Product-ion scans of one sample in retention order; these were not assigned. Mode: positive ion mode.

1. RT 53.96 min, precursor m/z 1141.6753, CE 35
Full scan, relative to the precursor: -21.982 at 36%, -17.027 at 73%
-----
(1012.526 42)
(1055.532 28)
(1082.735 298)
(1083.580 999)
(1084.574 25)
(1113.459 27)
(1122.470 59)
(1123.571 477)
-----

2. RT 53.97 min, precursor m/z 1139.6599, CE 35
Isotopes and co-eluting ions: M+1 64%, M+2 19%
-----
(1010.584 42)
(1053.506 32)
(1081.517 999)
(1082.523 31)
(1111.559 30)
(1121.579 379)
-----

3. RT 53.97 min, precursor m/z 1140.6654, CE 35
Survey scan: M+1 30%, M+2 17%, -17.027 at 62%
-----
(1010.648 33)
(1011.632 52)
(1054.621 32)
(1081.557 538)
(1082.564 999)
(1083.496 26)
(1112.653 28)
(1121.629 205)
(1122.594 401)
-----

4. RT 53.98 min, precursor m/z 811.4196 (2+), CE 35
-----
(666.441 119)
(680.378 440)
(723.100 135)
(736.959 999)
(788.398 96)
(789.008 61)
(793.384 55)
(1164.676 61)
(1165.525 120)
(1222.583 56)
-----

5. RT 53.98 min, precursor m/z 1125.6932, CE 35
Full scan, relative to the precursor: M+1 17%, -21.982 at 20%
-----
(995.650 80)
(996.642 58)
(1038.615 40)
(1065.965 154)
(1066.653 995)
(1067.605 999)
(1096.650 40)
(1097.661 44)
(1106.596 264)
(1107.609 254)
-----

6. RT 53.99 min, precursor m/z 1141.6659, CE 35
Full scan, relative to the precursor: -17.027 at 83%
-----
(1011.429 49)
(1012.448 33)
(1054.561 27)
(1055.631 29)
(1081.656 71)
(1082.610 999)
(1083.561 874)
(1112.600 31)
(1122.574 388)
(1123.556 370)
-----

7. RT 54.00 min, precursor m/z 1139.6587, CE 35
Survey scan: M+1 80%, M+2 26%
-----
(1010.476 39)
(1053.590 23)
(1081.545 999)
(1082.560 27)
(1111.628 27)
(1121.545 360)
-----

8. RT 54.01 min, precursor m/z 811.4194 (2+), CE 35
-----
(666.159 157)
(680.259 524)
(680.996 175)
(723.005 221)
(736.601 323)
(737.231 999)
(788.482 303)
(1164.485 107)
(1165.507 238)
(1222.551 92)
-----

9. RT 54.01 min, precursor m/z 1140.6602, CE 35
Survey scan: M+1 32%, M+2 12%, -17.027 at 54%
-----
(1011.604 44)
(1054.568 30)
(1081.576 320)
(1082.574 999)
(1083.619 21)
(1112.644 33)
(1121.681 118)
(1122.614 402)
-----

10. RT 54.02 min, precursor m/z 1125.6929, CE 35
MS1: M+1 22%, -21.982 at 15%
-----
(995.653 68)
(996.637 41)
(1038.607 42)
(1039.692 22)
(1065.943 127)
(1066.675 999)
(1067.597 541)
(1096.640 44)
(1106.619 266)
(1107.632 151)
-----

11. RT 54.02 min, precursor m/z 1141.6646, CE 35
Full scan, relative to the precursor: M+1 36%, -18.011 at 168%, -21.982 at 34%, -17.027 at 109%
-----
(1011.517 22)
(1012.629 29)
(1055.646 31)
(1082.470 498)
(1083.563 999)
(1112.636 25)
(1113.702 36)
(1122.552 185)
(1123.552 413)
-----

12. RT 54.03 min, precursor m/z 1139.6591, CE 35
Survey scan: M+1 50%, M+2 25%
-----
(1010.478 47)
(1053.582 24)
(1081.514 999)
(1082.627 31)
(1111.468 26)
(1121.561 356)
-----

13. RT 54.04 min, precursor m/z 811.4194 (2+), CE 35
-----
(666.452 107)
(680.315 473)
(722.756 109)
(736.908 999)
(788.341 137)
(789.148 53)
(793.570 93)
(1164.549 67)
(1165.542 130)
(1222.514 66)
-----

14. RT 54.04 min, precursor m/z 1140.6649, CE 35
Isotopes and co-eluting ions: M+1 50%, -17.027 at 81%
-----
(1010.469 39)
(1011.594 34)
(1053.578 32)
(1054.534 30)
(1081.616 890)
(1082.563 999)
(1111.567 20)
(1112.646 35)
(1121.594 314)
(1122.583 437)
-----

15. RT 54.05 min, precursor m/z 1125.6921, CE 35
-----
(995.594 60)
(996.620 56)
(1038.656 40)
(1039.682 40)
(1066.539 813)
(1067.577 999)
(1096.603 22)
(1097.628 34)
(1106.637 187)
(1107.570 260)
-----

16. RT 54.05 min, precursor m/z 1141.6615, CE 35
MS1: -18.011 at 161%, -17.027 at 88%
-----
(1011.597 23)
(1012.634 35)
(1055.622 30)
(1081.807 62)
(1082.740 571)
(1083.595 999)
(1113.668 22)
(1122.564 172)
(1123.602 451)
-----

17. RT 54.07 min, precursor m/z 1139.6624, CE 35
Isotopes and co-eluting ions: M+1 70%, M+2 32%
-----
(1010.586 50)
(1053.611 29)
(1081.596 999)
(1082.574 36)
(1111.612 34)
(1121.558 401)
-----

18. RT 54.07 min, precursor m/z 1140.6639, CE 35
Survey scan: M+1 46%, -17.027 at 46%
-----
(1010.552 31)
(1011.540 39)
(1053.601 23)
(1054.529 25)
(1081.573 852)
(1082.593 999)
(1111.589 24)
(1112.584 29)
(1121.628 336)
(1122.579 404)
-----

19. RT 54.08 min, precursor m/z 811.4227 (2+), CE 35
-----
(666.200 94)
(680.373 500)
(722.822 95)
(736.812 999)
(737.522 232)
(788.494 206)
(793.606 86)
(1164.564 84)
(1165.512 163)
(1222.629 83)
-----

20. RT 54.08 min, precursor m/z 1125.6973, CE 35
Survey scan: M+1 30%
-----
(995.592 57)
(996.655 53)
(1038.758 24)
(1039.693 35)
(1066.539 740)
(1067.580 999)
(1096.570 27)
(1097.667 45)
(1106.559 143)
(1107.579 283)
-----

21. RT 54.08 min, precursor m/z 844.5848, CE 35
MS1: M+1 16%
-----
(519.430 326)
(523.167 210)
(613.436 727)
(630.996 999)
(633.457 542)
(669.151 318)
(682.491 929)
(688.501 227)
(696.964 285)
(710.727 287)
-----

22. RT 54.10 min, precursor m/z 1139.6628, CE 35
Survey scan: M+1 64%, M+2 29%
-----
(1010.491 39)
(1053.666 25)
(1081.544 999)
(1082.501 39)
(1111.577 27)
(1121.591 385)
-----

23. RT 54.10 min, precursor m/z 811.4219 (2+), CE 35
-----
(666.258 121)
(680.234 366)
(681.033 148)
(722.769 82)
(728.133 63)
(736.924 999)
(788.491 176)
(793.643 90)
(1165.557 167)
(1222.503 86)
-----

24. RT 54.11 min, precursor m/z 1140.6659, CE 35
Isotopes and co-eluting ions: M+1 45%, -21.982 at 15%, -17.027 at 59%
-----
(1010.419 25)
(1011.575 36)
(1054.512 32)
(1081.532 482)
(1082.567 999)
(1112.639 21)
(1121.635 174)
(1122.604 400)
-----

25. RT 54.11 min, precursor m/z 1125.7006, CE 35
-----
(996.592 50)
(1039.631 38)
(1065.933 35)
(1067.518 999)
(1068.586 36)
(1097.515 41)
(1106.881 29)
(1107.760 227)
-----

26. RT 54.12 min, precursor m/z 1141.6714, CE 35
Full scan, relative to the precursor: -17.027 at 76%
-----
(1012.701 35)
(1055.633 28)
(1081.736 32)
(1082.747 353)
(1083.581 999)
(1113.636 36)
(1122.716 82)
(1123.632 442)
-----

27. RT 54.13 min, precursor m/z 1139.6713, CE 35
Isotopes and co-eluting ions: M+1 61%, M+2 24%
-----
(1010.587 40)
(1053.509 25)
(1081.579 999)
(1082.578 48)
(1111.552 31)
(1121.594 390)
-----

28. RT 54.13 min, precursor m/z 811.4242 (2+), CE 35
-----
(666.402 108)
(680.293 414)
(681.016 96)
(722.996 125)
(736.936 999)
(788.556 175)
(793.759 108)
(1066.433 65)
(1165.496 143)
(1222.548 78)
-----

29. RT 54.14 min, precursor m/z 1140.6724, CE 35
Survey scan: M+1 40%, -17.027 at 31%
-----
(1010.514 36)
(1011.599 34)
(1054.587 33)
(1081.581 802)
(1082.567 999)
(1111.556 21)
(1112.638 25)
(1121.565 290)
(1122.575 392)
-----

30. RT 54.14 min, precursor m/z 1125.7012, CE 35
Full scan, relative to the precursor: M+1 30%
-----
(995.601 35)
(996.681 58)
(1039.622 39)
(1066.604 359)
(1067.637 999)
(1068.693 23)
(1097.811 22)
(1106.792 69)
(1107.671 258)
-----

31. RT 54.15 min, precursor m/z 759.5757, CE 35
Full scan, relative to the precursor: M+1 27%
-----
(325.110 477)
(448.293 709)
(479.417 573)
(503.471 999)
(553.702 371)
(593.120 723)
(628.459 686)
(688.950 387)
(703.593 824)
(741.539 741)
-----

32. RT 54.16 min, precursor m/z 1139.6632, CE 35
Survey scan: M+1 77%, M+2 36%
-----
(1010.586 37)
(1053.556 30)
(1081.561 999)
(1082.618 29)
(1111.587 25)
(1121.567 384)
-----

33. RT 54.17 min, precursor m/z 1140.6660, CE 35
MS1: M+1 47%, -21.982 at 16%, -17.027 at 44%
-----
(1010.689 26)
(1011.620 36)
(1054.579 37)
(1081.570 618)
(1082.559 999)
(1111.635 22)
(1112.652 29)
(1121.612 245)
(1122.582 376)
-----

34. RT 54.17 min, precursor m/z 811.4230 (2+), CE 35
-----
(666.254 101)
(680.224 383)
(680.925 115)
(723.036 112)
(736.940 999)
(788.321 145)
(793.697 74)
(1066.497 72)
(1164.478 70)
(1165.493 141)
-----

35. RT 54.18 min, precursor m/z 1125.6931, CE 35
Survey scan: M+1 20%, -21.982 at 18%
-----
(995.689 67)
(996.732 60)
(1038.675 31)
(1039.603 30)
(1066.541 999)
(1067.589 939)
(1096.668 27)
(1097.714 37)
(1106.590 214)
(1107.623 269)
-----

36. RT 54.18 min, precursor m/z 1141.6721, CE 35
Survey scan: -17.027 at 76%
-----
(1011.692 32)
(1012.692 30)
(1054.513 30)
(1081.900 130)
(1082.619 999)
(1083.580 908)
(1112.519 37)
(1113.661 29)
(1122.597 411)
(1123.613 380)
-----

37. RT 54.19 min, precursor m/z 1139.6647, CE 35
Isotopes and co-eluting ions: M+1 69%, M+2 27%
-----
(1010.501 42)
(1053.563 24)
(1081.539 999)
(1082.505 32)
(1111.574 24)
(1121.614 401)
-----

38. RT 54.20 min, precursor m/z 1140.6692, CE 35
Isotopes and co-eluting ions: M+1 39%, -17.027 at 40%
-----
(1010.615 26)
(1011.573 39)
(1054.548 33)
(1081.713 631)
(1082.604 999)
(1083.481 24)
(1112.624 30)
(1121.721 235)
(1122.612 400)
-----

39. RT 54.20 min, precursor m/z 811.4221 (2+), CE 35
-----
(666.503 155)
(680.234 539)
(680.931 126)
(722.790 148)
(736.766 999)
(737.585 369)
(788.335 155)
(793.963 94)
(1066.464 103)
(1165.512 210)
-----

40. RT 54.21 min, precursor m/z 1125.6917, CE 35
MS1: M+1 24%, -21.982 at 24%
-----
(995.705 46)
(996.630 61)
(1039.620 45)
(1065.881 94)
(1066.612 713)
(1067.604 999)
(1068.494 31)
(1097.596 38)
(1106.606 165)
(1107.703 273)
-----

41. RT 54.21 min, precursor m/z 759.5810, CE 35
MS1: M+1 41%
-----
(281.268 753)
(282.186 967)
(351.260 514)
(401.125 491)
(465.270 604)
(478.770 759)
(497.333 554)
(502.437 999)
(503.993 574)
(541.809 967)
-----

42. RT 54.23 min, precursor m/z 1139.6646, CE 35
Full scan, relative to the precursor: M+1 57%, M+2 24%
-----
(1010.542 41)
(1053.640 23)
(1081.563 999)
(1082.490 30)
(1111.660 25)
(1121.566 415)
-----

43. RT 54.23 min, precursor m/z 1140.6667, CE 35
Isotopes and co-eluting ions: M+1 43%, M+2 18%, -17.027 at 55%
-----
(1011.603 48)
(1081.571 449)
(1082.569 999)
(1083.467 30)
(1112.678 25)
(1121.657 146)
(1122.602 394)
-----

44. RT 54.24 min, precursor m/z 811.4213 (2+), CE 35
-----
(666.239 113)
(680.231 310)
(681.016 98)
(722.974 113)
(736.906 999)
(788.483 185)
(1066.462 57)
(1164.479 55)
(1165.465 123)
(1222.524 61)
-----

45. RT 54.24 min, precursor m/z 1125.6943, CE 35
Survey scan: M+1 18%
-----
(995.671 30)
(996.620 58)
(1039.641 31)
(1063.647 21)
(1066.553 530)
(1067.604 999)
(1097.719 37)
(1106.559 92)
(1107.616 268)
-----

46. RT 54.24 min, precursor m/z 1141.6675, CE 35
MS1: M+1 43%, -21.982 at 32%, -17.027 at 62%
-----
(1011.599 40)
(1012.606 27)
(1054.575 27)
(1055.627 29)
(1081.994 189)
(1082.626 999)
(1083.592 810)
(1112.570 33)
(1122.637 471)
(1123.616 325)
-----

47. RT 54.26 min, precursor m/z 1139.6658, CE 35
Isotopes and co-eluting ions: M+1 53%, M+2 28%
-----
(1010.563 47)
(1053.761 22)
(1081.564 999)
(1082.643 27)
(1111.580 30)
(1121.586 393)
-----

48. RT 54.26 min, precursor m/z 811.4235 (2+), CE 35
-----
(666.186 126)
(680.364 639)
(723.006 205)
(736.779 999)
(737.481 326)
(788.478 218)
(793.595 98)
(1164.689 103)
(1165.544 158)
(1222.557 84)
-----

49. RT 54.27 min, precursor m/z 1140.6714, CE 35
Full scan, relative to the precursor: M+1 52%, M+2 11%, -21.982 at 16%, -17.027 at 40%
-----
(1010.472 33)
(1011.529 37)
(1053.577 20)
(1054.613 30)
(1081.600 704)
(1082.581 999)
(1083.663 20)
(1112.469 27)
(1121.605 253)
(1122.581 438)
-----

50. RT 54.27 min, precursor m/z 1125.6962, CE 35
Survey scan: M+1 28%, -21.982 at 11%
-----
(864.498 22)
(995.629 64)
(996.596 55)
(1039.697 31)
(1066.557 999)
(1067.597 828)
(1096.550 39)
(1097.577 28)
(1106.641 228)
(1107.605 232)
-----

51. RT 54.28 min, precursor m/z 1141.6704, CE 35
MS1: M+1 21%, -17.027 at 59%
-----
(1011.621 31)
(1012.651 37)
(1054.590 22)
(1055.544 26)
(1082.552 686)
(1083.601 999)
(1113.570 38)
(1122.565 249)
(1123.579 433)
-----

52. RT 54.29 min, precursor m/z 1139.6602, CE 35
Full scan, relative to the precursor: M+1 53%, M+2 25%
-----
(1010.497 49)
(1053.481 26)
(1081.495 999)
(1082.677 37)
(1111.517 33)
(1121.622 395)
-----

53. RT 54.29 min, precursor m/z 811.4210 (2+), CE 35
-----
(666.248 113)
(680.246 477)
(680.957 151)
(722.816 98)
(736.778 999)
(737.482 291)
(788.434 240)
(794.049 89)
(1066.490 107)
(1165.568 178)
-----

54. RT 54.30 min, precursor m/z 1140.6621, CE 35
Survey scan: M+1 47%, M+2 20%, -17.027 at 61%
-----
(1010.660 30)
(1011.723 32)
(1053.547 21)
(1054.498 30)
(1081.705 686)
(1082.609 999)
(1111.843 22)
(1112.722 28)
(1121.720 276)
(1122.616 401)
-----

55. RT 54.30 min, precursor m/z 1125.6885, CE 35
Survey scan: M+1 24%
-----
(995.589 40)
(996.618 66)
(1039.643 35)
(1065.730 53)
(1066.745 557)
(1067.614 999)
(1068.599 41)
(1097.690 39)
(1106.607 88)
(1107.623 291)
-----

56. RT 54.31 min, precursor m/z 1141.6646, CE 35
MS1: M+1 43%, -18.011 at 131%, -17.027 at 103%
-----
(1011.612 31)
(1012.648 33)
(1055.527 25)
(1081.651 47)
(1082.549 561)
(1083.560 999)
(1113.680 22)
(1121.943 20)
(1122.601 180)
(1123.584 391)
-----

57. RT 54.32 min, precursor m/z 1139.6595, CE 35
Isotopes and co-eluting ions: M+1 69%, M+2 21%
-----
(1010.551 42)
(1053.557 27)
(1081.523 999)
(1082.483 34)
(1111.696 30)
(1121.590 368)
-----

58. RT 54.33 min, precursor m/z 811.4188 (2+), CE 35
-----
(666.452 133)
(680.259 366)
(680.870 94)
(722.781 114)
(736.923 999)
(788.510 232)
(793.719 99)
(1164.465 70)
(1165.503 170)
(1222.523 75)
-----

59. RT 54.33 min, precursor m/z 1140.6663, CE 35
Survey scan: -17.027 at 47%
-----
(1010.531 30)
(1011.624 42)
(1054.478 24)
(1081.586 790)
(1082.575 999)
(1083.551 24)
(1111.634 23)
(1112.711 28)
(1121.577 259)
(1122.559 418)
-----

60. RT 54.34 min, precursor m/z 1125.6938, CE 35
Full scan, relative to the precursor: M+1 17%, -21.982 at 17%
-----
(995.548 33)
(996.568 67)
(1039.605 38)
(1063.624 21)
(1065.784 36)
(1066.747 379)
(1067.624 999)
(1097.634 47)
(1106.500 54)
(1107.603 290)
-----

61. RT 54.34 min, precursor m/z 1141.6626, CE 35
-----
(1012.551 43)
(1055.683 30)
(1082.546 283)
(1083.580 999)
(1084.476 23)
(1113.703 26)
(1122.687 106)
(1123.594 404)
-----

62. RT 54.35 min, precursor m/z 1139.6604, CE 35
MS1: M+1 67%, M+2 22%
-----
(1010.523 35)
(1053.649 28)
(1081.503 999)
(1082.638 30)
(1111.572 25)
(1121.610 379)
-----

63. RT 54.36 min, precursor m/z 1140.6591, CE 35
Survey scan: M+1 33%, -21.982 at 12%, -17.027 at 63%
-----
(1010.569 23)
(1011.627 44)
(1054.554 21)
(1081.512 538)
(1082.563 999)
(1083.613 22)
(1111.563 21)
(1112.667 30)
(1121.565 164)
(1122.586 404)
-----

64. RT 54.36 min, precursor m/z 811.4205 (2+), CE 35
-----
(666.215 132)
(680.292 549)
(681.067 139)
(722.745 91)
(736.766 999)
(737.498 345)
(788.444 188)
(1164.557 96)
(1165.556 198)
(1222.548 88)
-----

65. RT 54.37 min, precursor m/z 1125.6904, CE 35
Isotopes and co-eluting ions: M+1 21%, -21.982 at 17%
-----
(995.528 68)
(996.599 60)
(1038.602 41)
(1039.653 34)
(1065.943 149)
(1066.657 918)
(1067.606 999)
(1097.631 40)
(1106.627 249)
(1107.658 268)
-----

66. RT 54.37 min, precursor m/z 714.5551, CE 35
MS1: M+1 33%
-----
(356.937 95)
(512.796 253)
(535.519 153)
(548.937 209)
(571.440 158)
(573.472 471)
(687.455 150)
(695.851 106)
(696.461 999)
(697.231 120)
-----

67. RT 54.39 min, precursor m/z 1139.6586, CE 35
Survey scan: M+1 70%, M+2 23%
-----
(1010.533 51)
(1053.595 25)
(1081.527 999)
(1082.654 33)
(1111.517 30)
(1121.600 373)
-----

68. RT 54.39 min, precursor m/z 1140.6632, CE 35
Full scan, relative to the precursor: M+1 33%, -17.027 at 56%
-----
(1010.507 40)
(1011.517 39)
(1054.542 36)
(1081.619 919)
(1082.588 999)
(1083.509 23)
(1111.532 29)
(1112.619 31)
(1121.630 336)
(1122.634 418)
-----

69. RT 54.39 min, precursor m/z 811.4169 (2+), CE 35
-----
(666.389 134)
(680.400 509)
(722.976 126)
(736.982 999)
(788.576 155)
(793.643 100)
(1066.512 70)
(1164.670 76)
(1165.546 127)
(1166.536 54)
-----

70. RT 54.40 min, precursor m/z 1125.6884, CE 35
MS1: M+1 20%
-----
(995.581 46)
(996.566 64)
(1038.594 23)
(1039.616 32)
(1066.601 817)
(1067.604 999)
(1096.534 25)
(1097.645 43)
(1106.640 171)
(1107.619 268)
-----

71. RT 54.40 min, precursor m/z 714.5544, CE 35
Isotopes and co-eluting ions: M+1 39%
-----
(343.339 109)
(432.966 146)
(534.493 343)
(549.259 165)
(571.345 122)
(573.589 784)
(578.466 99)
(599.217 151)
(696.402 999)
(705.927 108)
-----

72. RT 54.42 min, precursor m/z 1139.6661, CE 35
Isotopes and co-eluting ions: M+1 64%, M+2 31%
-----
(1010.487 39)
(1053.544 33)
(1081.570 999)
(1082.619 29)
(1111.558 27)
(1121.582 399)
-----

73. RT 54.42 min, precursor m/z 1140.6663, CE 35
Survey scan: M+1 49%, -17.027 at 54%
-----
(1010.527 33)
(1011.592 36)
(1054.518 32)
(1081.590 881)
(1082.580 999)
(1111.675 24)
(1112.642 26)
(1121.608 320)
(1122.627 397)
-----

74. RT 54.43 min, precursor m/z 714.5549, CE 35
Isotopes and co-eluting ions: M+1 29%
-----
(337.206 69)
(339.153 70)
(534.425 232)
(571.500 291)
(573.447 573)
(576.018 126)
(665.117 89)
(669.018 89)
(696.334 999)
(698.532 72)
-----

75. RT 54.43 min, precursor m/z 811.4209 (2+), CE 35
-----
(666.204 129)
(680.261 564)
(680.981 172)
(722.979 166)
(736.772 999)
(737.460 330)
(788.327 184)
(793.754 97)
(1164.468 97)
(1165.481 207)
-----

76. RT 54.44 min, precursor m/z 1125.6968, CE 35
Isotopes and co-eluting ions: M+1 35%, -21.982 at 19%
-----
(995.543 66)
(996.570 51)
(1038.655 27)
(1039.585 35)
(1066.615 999)
(1067.601 734)
(1096.530 35)
(1097.646 35)
(1106.609 211)
(1107.609 206)
-----

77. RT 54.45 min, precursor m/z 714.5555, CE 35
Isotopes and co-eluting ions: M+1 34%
-----
(534.358 401)
(535.759 92)
(552.277 108)
(571.517 208)
(573.069 84)
(573.675 82)
(683.954 98)
(696.265 999)
(697.104 140)
(706.183 136)
-----

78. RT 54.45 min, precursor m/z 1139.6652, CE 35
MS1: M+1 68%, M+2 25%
-----
(1010.478 45)
(1053.531 30)
(1081.517 999)
(1082.497 32)
(1111.562 27)
(1121.569 349)
-----

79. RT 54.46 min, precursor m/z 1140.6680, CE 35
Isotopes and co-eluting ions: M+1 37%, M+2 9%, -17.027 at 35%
-----
(1011.660 30)
(1054.568 27)
(1081.542 281)
(1082.573 999)
(1083.524 21)
(1112.722 29)
(1121.660 131)
(1122.572 361)
-----

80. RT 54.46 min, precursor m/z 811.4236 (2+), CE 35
-----
(666.240 131)
(679.957 156)
(680.569 503)
(723.096 174)
(736.537 404)
(737.220 999)
(788.473 237)
(793.641 125)
(1066.523 80)
(1165.480 183)
-----

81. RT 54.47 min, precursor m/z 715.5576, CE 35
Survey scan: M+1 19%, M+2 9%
-----
(349.232 75)
(426.010 76)
(535.341 217)
(549.121 89)
(572.292 201)
(574.422 265)
(618.504 80)
(647.851 111)
(697.348 999)
(698.318 116)
-----

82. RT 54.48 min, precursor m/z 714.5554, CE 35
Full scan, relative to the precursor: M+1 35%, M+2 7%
-----
(425.189 54)
(503.213 44)
(534.570 290)
(571.459 230)
(573.278 230)
(599.481 57)
(695.583 40)
(696.348 999)
(697.119 93)
(704.713 70)
-----

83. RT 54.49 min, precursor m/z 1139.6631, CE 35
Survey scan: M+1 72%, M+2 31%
-----
(1010.447 42)
(1053.499 26)
(1081.552 999)
(1082.579 28)
(1111.527 26)
(1121.534 400)
-----

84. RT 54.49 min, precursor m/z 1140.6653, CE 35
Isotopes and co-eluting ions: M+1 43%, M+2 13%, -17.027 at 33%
-----
(1010.478 33)
(1011.541 49)
(1054.667 35)
(1081.714 635)
(1082.619 999)
(1083.699 20)
(1111.755 20)
(1112.582 25)
(1121.725 254)
(1122.619 384)
-----

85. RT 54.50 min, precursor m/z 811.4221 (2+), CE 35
-----
(666.245 146)
(680.269 454)
(723.069 149)
(736.962 999)
(737.909 66)
(788.526 224)
(1066.524 76)
(1164.503 69)
(1165.547 160)
(1222.630 71)
-----

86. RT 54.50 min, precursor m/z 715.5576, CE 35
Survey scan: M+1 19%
-----
(317.166 65)
(394.988 63)
(491.860 74)
(513.172 59)
(534.534 110)
(535.141 87)
(572.427 119)
(574.367 71)
(668.768 61)
(697.343 999)
-----

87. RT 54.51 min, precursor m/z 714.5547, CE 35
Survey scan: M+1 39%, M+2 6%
-----
(516.542 53)
(529.591 39)
(534.192 247)
(552.064 48)
(571.576 134)
(573.425 144)
(575.435 36)
(599.473 81)
(696.318 999)
(697.266 57)
-----

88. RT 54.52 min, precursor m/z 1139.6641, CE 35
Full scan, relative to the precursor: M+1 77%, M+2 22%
-----
(1010.459 37)
(1053.499 29)
(1081.530 999)
(1082.541 42)
(1111.550 29)
(1121.550 377)
-----

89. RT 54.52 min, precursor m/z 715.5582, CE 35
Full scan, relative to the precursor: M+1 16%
-----
(405.163 64)
(417.704 65)
(535.388 211)
(572.382 60)
(574.520 125)
(600.414 79)
(669.671 64)
(697.430 999)
(699.445 172)
(705.609 55)
-----

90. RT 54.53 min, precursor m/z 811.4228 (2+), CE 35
-----
(666.400 150)
(680.424 664)
(722.951 153)
(736.423 225)
(737.170 999)
(788.347 181)
(793.571 117)
(1164.650 97)
(1165.516 150)
(1222.581 75)
-----

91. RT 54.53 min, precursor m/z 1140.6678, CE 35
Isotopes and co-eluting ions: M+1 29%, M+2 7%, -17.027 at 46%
-----
(1010.444 32)
(1011.613 40)
(1053.722 23)
(1054.589 31)
(1081.550 799)
(1082.594 999)
(1083.539 29)
(1112.536 30)
(1121.614 267)
(1122.584 421)
-----

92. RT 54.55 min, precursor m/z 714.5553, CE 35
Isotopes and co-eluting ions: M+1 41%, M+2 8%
-----
(499.292 26)
(501.792 47)
(534.423 171)
(551.690 30)
(573.661 92)
(599.460 41)
(620.182 30)
(696.321 999)
(697.054 28)
(697.890 40)
-----

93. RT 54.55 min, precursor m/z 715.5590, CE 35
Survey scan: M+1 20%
-----
(460.217 56)
(535.529 89)
(574.603 159)
(591.508 74)
(668.942 92)
(683.673 67)
(696.364 83)
(697.344 999)
(698.408 57)
(706.435 58)
-----

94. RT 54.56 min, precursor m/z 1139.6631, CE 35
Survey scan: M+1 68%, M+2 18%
-----
(1010.521 34)
(1053.558 32)
(1081.555 999)
(1082.546 26)
(1111.529 29)
(1121.583 389)
-----

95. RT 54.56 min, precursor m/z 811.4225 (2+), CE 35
-----
(666.236 157)
(680.245 526)
(680.980 140)
(722.823 129)
(736.771 999)
(737.552 321)
(788.483 211)
(793.530 116)
(1165.549 178)
(1222.483 104)
-----

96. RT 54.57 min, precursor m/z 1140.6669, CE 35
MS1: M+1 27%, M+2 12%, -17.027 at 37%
-----
(1011.567 35)
(1054.612 25)
(1081.576 294)
(1082.573 999)
(1083.627 23)
(1112.571 28)
(1121.634 106)
(1122.623 376)
-----

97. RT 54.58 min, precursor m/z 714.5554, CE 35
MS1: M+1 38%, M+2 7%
-----
(516.139 33)
(534.294 325)
(551.853 59)
(552.542 33)
(571.500 61)
(573.555 122)
(696.345 999)
(697.433 114)
(698.551 47)
(706.634 47)
-----

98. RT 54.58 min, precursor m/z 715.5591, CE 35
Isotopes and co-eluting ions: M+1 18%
-----
(379.275 63)
(394.334 50)
(433.931 53)
(472.339 39)
(535.111 83)
(574.480 148)
(575.357 74)
(696.648 297)
(697.361 999)
(698.449 86)
-----

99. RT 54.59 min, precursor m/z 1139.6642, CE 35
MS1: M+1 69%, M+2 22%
-----
(1010.580 34)
(1053.592 33)
(1081.561 999)
(1082.523 32)
(1111.524 25)
(1121.550 383)
-----

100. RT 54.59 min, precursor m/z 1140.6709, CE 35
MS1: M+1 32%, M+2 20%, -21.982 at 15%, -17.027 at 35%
-----
(1011.496 29)
(1054.635 25)
(1081.587 357)
(1082.572 999)
(1083.562 22)
(1112.566 24)
(1121.775 185)
(1122.594 350)
-----

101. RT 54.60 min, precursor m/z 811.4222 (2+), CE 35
-----
(666.163 137)
(680.207 542)
(680.995 158)
(722.732 140)
(736.734 999)
(737.467 328)
(788.270 173)
(793.633 95)
(1164.563 87)
(1165.495 170)
-----

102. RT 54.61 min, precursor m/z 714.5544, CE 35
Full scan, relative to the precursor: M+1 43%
-----
(476.277 31)
(513.065 36)
(516.558 52)
(534.450 243)
(551.997 32)
(571.635 81)
(573.318 122)
(667.552 47)
(696.342 999)
(697.581 26)
-----

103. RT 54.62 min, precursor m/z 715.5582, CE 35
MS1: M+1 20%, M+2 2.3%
-----
(517.249 122)
(520.273 80)
(534.147 142)
(535.394 320)
(553.438 104)
(572.379 94)
(574.044 90)
(696.426 443)
(697.403 999)
(706.806 73)
-----

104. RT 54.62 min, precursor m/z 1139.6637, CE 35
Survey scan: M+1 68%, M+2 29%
-----
(914.536 20)
(1010.561 40)
(1053.534 29)
(1081.571 999)
(1082.594 40)
(1111.484 39)
(1121.613 396)
-----

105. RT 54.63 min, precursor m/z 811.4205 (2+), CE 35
-----
(666.195 141)
(680.183 451)
(680.849 150)
(722.807 134)
(736.801 999)
(737.613 284)
(788.341 154)
(789.133 90)
(1066.491 92)
(1165.496 193)
-----

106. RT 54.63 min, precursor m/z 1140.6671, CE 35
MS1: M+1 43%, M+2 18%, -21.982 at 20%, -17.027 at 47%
-----
(1010.505 32)
(1011.617 52)
(1053.694 29)
(1054.578 21)
(1081.568 759)
(1082.595 999)
(1111.578 23)
(1112.575 30)
(1121.622 270)
(1122.619 431)
-----

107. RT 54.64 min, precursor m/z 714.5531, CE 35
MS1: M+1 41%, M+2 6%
-----
(516.428 39)
(533.770 73)
(534.414 285)
(548.955 35)
(552.266 60)
(571.225 27)
(573.530 151)
(599.501 58)
(667.581 26)
(696.302 999)
-----

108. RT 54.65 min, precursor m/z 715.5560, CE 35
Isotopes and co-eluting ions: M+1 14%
-----
(355.982 50)
(425.681 43)
(534.343 46)
(535.304 211)
(572.667 44)
(574.576 58)
(575.271 43)
(696.429 76)
(697.349 999)
(698.553 44)
-----

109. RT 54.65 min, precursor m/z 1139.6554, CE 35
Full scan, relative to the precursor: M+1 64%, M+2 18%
-----
(1010.646 39)
(1053.513 23)
(1081.559 999)
(1082.565 25)
(1111.556 30)
(1121.632 366)
-----

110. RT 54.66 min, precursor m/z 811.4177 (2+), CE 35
-----
(666.525 130)
(680.208 498)
(680.990 151)
(722.892 109)
(736.740 999)
(737.494 277)
(788.546 243)
(1164.527 76)
(1165.518 177)
(1222.602 77)
-----

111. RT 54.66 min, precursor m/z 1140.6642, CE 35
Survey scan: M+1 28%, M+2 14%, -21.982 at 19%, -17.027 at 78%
-----
(1010.502 23)
(1011.664 39)
(1054.547 30)
(1081.560 456)
(1082.567 999)
(1112.734 25)
(1121.728 212)
(1122.629 344)
-----

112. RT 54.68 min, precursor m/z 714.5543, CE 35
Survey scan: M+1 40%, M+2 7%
-----
(425.336 30)
(501.707 34)
(534.386 244)
(551.099 25)
(552.000 45)
(553.915 27)
(571.256 58)
(573.379 87)
(656.556 25)
(696.357 999)
-----

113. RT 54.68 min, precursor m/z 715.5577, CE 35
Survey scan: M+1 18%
-----
(262.324 47)
(378.059 34)
(394.220 69)
(517.574 70)
(534.303 40)
(535.299 157)
(573.272 32)
(574.414 147)
(696.335 167)
(697.264 999)
-----

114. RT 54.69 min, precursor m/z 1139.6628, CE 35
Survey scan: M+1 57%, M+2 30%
-----
(1010.540 36)
(1053.547 31)
(1081.529 999)
(1082.517 29)
(1111.556 27)
(1121.595 379)
-----

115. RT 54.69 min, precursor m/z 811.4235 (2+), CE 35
-----
(666.255 108)
(679.900 155)
(680.637 512)
(722.828 100)
(736.827 999)
(737.549 368)
(788.308 156)
(793.636 110)
(1164.546 93)
(1165.551 209)
-----

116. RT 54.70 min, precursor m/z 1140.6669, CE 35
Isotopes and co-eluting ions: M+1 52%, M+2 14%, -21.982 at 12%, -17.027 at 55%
-----
(1011.598 44)
(1054.582 32)
(1081.777 418)
(1082.616 999)
(1083.555 27)
(1112.589 37)
(1121.590 92)
(1122.587 456)
-----

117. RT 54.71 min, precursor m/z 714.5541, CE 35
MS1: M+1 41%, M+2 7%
-----
(534.417 223)
(552.130 49)
(571.383 23)
(573.337 120)
(696.344 999)
-----

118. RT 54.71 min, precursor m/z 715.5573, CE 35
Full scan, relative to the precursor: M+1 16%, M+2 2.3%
-----
(410.731 61)
(456.291 51)
(535.312 326)
(565.167 47)
(570.227 74)
(572.396 67)
(574.501 235)
(669.690 52)
(696.188 160)
(697.466 999)
-----

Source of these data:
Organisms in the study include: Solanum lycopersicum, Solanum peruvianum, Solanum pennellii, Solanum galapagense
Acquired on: LTQ-FT (Thermo Fisher Scientific)
Run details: tissue: fruit; organism: Solanum pimpinellifolium; cultivar: LA1589
Study: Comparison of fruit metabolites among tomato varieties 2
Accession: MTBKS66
